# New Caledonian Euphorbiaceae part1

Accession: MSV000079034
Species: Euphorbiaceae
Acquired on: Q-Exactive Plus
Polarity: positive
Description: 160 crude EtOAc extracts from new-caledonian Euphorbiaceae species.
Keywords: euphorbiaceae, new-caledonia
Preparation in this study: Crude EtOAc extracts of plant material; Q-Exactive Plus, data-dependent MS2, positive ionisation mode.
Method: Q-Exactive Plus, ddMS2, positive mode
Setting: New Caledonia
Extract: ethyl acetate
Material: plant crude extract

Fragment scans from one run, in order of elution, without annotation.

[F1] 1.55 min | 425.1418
63.936/7,
63.940/8,
91.054/5,
101.013/1,
174.969/28,
186.969/4,
206.003/2,
215.972/1,
234.989/1,
425.141/100

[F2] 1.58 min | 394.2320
266.184/27,
267.189/1,
340.666/1,
376.219/1,
377.207/1,
394.231/100

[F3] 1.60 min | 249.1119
129.070/16,
131.086/34,
159.080/59,
161.096/24,
187.075/48,
188.924/33,
189.091/33,
204.078/34,
231.101/20,
249.112/100

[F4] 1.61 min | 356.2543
85.065/11,
96.081/7,
113.060/9,
114.091/100,
115.095/5,
131.118/11,
190.122/5,
208.133/21,
227.175/12,
244.202/4

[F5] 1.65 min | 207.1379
95.086/100,
107.086/17,
119.086/26,
121.101/16,
123.081/86,
147.117/15,
149.096/34,
161.132/25,
189.127/19,
207.138/20

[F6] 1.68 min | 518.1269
64.021/9,
64.025/12,
191.954/100,
204.962/10,
209.964/24,
215.972/8,
263.035/12,
281.047/7,
314.082/7,
320.071/8

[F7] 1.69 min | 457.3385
96.081/13,
114.091/100,
131.118/13,
227.175/41,
228.159/18,
244.202/18,
340.259/15,
357.286/9,
439.328/16,
440.311/8

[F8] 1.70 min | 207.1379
95.086/100,
119.086/26,
121.101/17,
123.081/86,
147.117/16,
149.096/34,
161.132/26,
184.969/14,
189.127/19,
207.138/23

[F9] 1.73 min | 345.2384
96.081/7,
114.091/100,
115.095/4,
132.102/17,
227.175/9,
228.159/57,
229.163/4,
245.186/15,
327.228/23,
328.230/3

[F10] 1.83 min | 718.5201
63.762/3,
63.766/5,
640.898/1,
718.520/100

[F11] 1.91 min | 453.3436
96.081/39,
113.107/18,
114.091/100,
209.165/96,
226.191/32,
227.175/17,
228.159/33,
322.249/57,
435.333/24,
453.343/48

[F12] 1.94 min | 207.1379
85.029/100,
107.086/13,
109.101/19,
121.101/16,
123.117/82,
147.116/13,
149.096/29,
184.969/25,
189.127/18,
207.138/34

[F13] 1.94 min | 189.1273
84.045/12,
105.070/10,
119.086/14,
144.947/11,
145.101/19,
147.117/25,
156.093/31,
159.117/16,
171.117/74,
189.127/100

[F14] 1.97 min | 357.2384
85.065/23,
96.081/9,
113.060/17,
114.091/100,
132.102/12,
190.122/7,
208.133/25,
227.175/7,
228.159/23,
245.186/9

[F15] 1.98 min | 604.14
229.068/11,
308.029/19,
309.035/11,
317.084/100,
318.087/22,
604.135/18

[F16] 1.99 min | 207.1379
95.086/100,
107.086/27,
119.086/36,
121.101/27,
123.081/98,
149.096/74,
161.133/40,
184.969/63,
189.127/31,
207.138/44

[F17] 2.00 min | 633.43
173.042/7,
185.043/2,
299.074/4,
317.084/79,
318.088/5,
338.040/10,
339.047/2,
375.986/2,
633.431/100

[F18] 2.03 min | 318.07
139.039/6,
153.018/10,
165.018/4,
257.044/9,
274.047/12,
285.039/26,
286.043/8,
302.042/82,
303.045/22,
318.069/100

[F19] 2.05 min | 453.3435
64.028/14,
100.112/67,
114.091/25,
209.165/100,
210.149/67,
226.191/28,
326.281/18,
336.228/17,
435.333/17,
453.343/52

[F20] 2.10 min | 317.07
139.039/1,
153.018/2,
165.018/1,
257.045/3,
274.047/3,
285.039/7,
287.054/1,
302.042/25,
303.045/2,
317.065/100

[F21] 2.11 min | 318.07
139.039/6,
153.018/9,
229.049/5,
257.044/8,
274.047/12,
285.039/24,
286.043/8,
302.042/81,
303.045/23,
318.069/100

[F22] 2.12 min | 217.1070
55.055/11,
83.050/19,
89.060/10,
101.060/15,
111.044/67,
127.076/7,
129.055/7,
155.070/100,
173.081/45,
217.107/22

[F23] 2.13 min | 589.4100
63.807/2,
63.810/2,
589.412/100

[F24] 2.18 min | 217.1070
83.050/19,
89.060/10,
101.060/13,
111.044/65,
127.075/9,
129.055/12,
155.070/100,
157.011/40,
173.081/45,
217.106/25

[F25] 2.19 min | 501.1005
105.968/3,
169.171/3,
185.042/76,
338.039/100,
339.046/34,
358.069/3,
371.956/7,
375.055/14,
375.987/7,
501.098/15

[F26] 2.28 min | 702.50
64.198/1,
702.496/100

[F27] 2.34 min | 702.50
299.056/1,
702.497/100

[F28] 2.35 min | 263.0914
114.092/8,
191.034/61,
192.037/6,
199.075/2,
205.050/2,
227.070/3,
230.058/2,
245.081/63,
246.084/7,
263.091/100

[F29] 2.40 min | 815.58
64.005/2,
64.009/4,
815.581/100

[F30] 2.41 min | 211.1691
81.070/17,
95.086/31,
107.086/18,
109.101/100,
119.086/17,
133.101/17,
135.117/68,
137.096/19,
151.148/16,
175.148/15

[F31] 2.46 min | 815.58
56.929/1,
229.805/1,
555.405/1,
621.770/1,
815.580/100

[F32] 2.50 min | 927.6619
64.373/1,
927.661/100

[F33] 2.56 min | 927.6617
64.374/1,
64.378/1,
927.661/100

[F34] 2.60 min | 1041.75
1040.745/88,
1041.748/100

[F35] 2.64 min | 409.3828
81.070/47,
95.086/100,
107.086/22,
109.101/61,
114.091/22,
121.101/23,
123.117/42,
135.116/23,
137.132/61,
149.132/26

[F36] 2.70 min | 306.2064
72.081/38,
81.070/38,
91.055/16,
95.049/14,
105.070/18,
129.070/17,
131.086/100,
159.080/29,
165.115/55,
175.112/18

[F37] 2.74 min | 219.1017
129.070/12,
131.085/23,
141.070/17,
157.065/19,
159.080/26,
169.064/13,
174.067/42,
189.091/100,
201.091/35,
219.101/43

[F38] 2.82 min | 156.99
53.940/7,
74.938/19,
78.997/10,
92.948/8,
97.008/31,
106.992/65,
115.964/65,
125.002/100,
126.955/11,
133.974/14

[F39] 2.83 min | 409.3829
69.070/20,
81.070/59,
95.086/100,
109.101/68,
121.101/36,
123.117/50,
135.116/24,
137.132/62,
149.132/32,
231.211/18

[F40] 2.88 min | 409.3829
69.070/20,
81.070/57,
95.086/100,
109.101/69,
121.101/29,
123.117/48,
135.116/25,
137.132/60,
149.133/31,
231.211/30

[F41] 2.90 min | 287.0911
119.079/4,
131.085/7,
153.018/100,
161.060/67,
162.064/5,
171.029/8,
287.090/28

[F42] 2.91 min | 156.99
53.940/8,
74.938/20,
78.997/11,
92.948/7,
97.008/30,
106.992/70,
115.964/70,
125.002/100,
126.955/10,
133.974/18

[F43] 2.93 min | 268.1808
74.097/100,
75.100/2,
175.123/13,
195.091/45,
196.095/4,
268.180/17

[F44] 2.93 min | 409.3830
81.070/60,
95.086/100,
107.086/21,
109.101/54,
121.101/29,
123.117/40,
135.117/28,
137.132/57,
149.132/31,
231.211/25

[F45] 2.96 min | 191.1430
71.050/36,
107.086/63,
109.101/74,
121.101/60,
131.085/44,
133.101/40,
135.080/36,
147.117/28,
173.132/50,
191.143/100

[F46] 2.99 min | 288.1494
92.050/2,
94.065/10,
195.091/100,
196.095/8,
288.149/68

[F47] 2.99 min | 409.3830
81.070/53,
95.086/100,
107.086/21,
109.101/63,
121.101/31,
123.117/43,
135.117/24,
137.132/58,
149.132/34,
231.210/22

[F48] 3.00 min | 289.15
92.050/3,
94.065/10,
195.091/100,
196.095/23,
289.152/22

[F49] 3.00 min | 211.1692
69.070/22,
81.070/16,
95.086/33,
107.086/23,
109.065/18,
109.101/100,
119.085/17,
133.101/17,
135.117/70,
137.096/24

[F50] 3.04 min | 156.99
53.940/7,
74.938/22,
78.997/11,
92.948/8,
97.008/29,
106.992/67,
115.964/73,
125.002/100,
126.955/11,
133.974/16

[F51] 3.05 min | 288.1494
94.065/10,
195.091/100,
196.095/8,
288.149/60

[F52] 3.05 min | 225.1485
95.086/42,
107.086/47,
109.101/24,
123.080/26,
133.101/23,
135.117/93,
151.148/28,
161.132/31,
179.106/30,
179.143/100

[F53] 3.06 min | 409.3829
81.070/45,
95.086/100,
107.086/24,
109.101/66,
121.101/33,
123.117/42,
135.116/23,
137.132/65,
149.132/29,
231.210/26

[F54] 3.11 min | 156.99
53.940/7,
74.938/23,
78.997/9,
92.948/9,
97.008/29,
106.992/64,
115.964/78,
125.002/100,
126.955/10,
133.974/17

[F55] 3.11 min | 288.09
64.898/2,
64.901/15,
94.065/10,
195.091/84,
196.094/4,
238.917/2,
273.062/100,
274.066/9,
288.086/69

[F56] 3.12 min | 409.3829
81.070/46,
95.086/100,
107.086/20,
109.101/63,
121.101/32,
123.117/36,
135.117/25,
137.132/52,
149.132/28,
231.211/22

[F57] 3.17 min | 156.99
53.940/7,
74.938/23,
78.997/13,
92.948/7,
97.008/28,
106.992/65,
115.964/75,
125.002/100,
126.955/11,
133.974/17

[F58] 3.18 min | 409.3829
64.017/38,
69.070/28,
81.070/57,
95.086/100,
109.101/66,
121.101/30,
123.117/46,
135.117/33,
137.132/62,
149.132/43

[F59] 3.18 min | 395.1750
96.081/3,
98.097/100,
99.100/3,
114.091/3,
182.153/19,
311.116/57,
312.119/7

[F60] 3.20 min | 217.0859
129.070/43,
131.085/24,
141.070/23,
157.064/63,
159.080/28,
169.064/21,
187.075/100,
188.078/12,
199.075/35,
217.086/53
